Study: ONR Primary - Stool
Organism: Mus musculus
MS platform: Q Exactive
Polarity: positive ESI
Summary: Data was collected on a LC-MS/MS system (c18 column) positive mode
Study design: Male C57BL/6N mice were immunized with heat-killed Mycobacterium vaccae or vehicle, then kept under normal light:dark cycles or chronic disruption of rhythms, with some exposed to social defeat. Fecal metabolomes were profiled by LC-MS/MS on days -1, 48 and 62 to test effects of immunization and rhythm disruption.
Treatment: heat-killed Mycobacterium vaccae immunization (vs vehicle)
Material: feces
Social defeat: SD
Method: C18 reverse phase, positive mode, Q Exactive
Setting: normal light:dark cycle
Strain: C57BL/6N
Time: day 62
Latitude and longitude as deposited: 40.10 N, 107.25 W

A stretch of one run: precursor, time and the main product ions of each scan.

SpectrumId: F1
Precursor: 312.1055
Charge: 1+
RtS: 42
        Mass     Relative
     70.0655           15
     84.0811           16
     86.0965            6
    110.0713            5
    147.0800            5
    169.1334            6
    255.0834            9
    294.0956            6
    312.1056          100

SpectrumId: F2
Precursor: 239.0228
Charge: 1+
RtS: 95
        Mass     Relative
     52.4536            4
     60.9509            6
     69.6457            5
    221.0122           27
    239.0229          100

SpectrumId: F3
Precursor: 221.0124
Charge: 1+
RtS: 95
        Mass     Relative
    123.0479           15
    142.1652           17
    151.0796           16
    197.0116           34
    221.0121          100

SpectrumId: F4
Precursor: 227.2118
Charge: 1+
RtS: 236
        Mass     Relative
     88.0393            7
     95.0859            3
    165.1052            4
    168.0753            4
    227.2118          100

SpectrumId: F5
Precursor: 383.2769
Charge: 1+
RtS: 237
        Mass     Relative
     70.0656            3
     85.0284            4
    258.3157            4
    383.2790          100

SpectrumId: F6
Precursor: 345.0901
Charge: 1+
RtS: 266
        Mass     Relative
    228.0477          100
    229.0515            3
    274.0525           15
    345.0908           15

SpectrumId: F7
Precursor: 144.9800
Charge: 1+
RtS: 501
        Mass     Relative
     62.9294           19
     80.9396            1
    103.9556           13
    121.9661          100
    144.9821            4

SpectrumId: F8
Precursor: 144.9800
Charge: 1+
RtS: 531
        Mass     Relative
     62.9294           21
    103.9555           14
    121.9661          100
    144.9821            3

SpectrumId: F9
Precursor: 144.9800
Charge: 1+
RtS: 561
        Mass     Relative
     62.9295           20
    103.9557           15
    121.9662          100
    144.9821            4

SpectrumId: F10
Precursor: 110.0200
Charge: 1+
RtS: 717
        Mass     Relative
     55.9349            2
     71.9296            1
     72.9374           12
     77.9989            6
     86.0065            2
     87.0041          100
     88.0042            5
     90.9477            6
     96.0093           12
     97.0095            3

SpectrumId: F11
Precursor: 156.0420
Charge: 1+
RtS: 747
        Mass     Relative
     58.0733            4
     72.9374           66
     73.9380           11
     74.0967           19
     84.9375            5
     90.9476           25
    113.9638           63
    114.9652           23
    115.9639           22
    131.9744           48
    132.9588            5
    132.9763            8
    142.9669            7
    156.0423          100
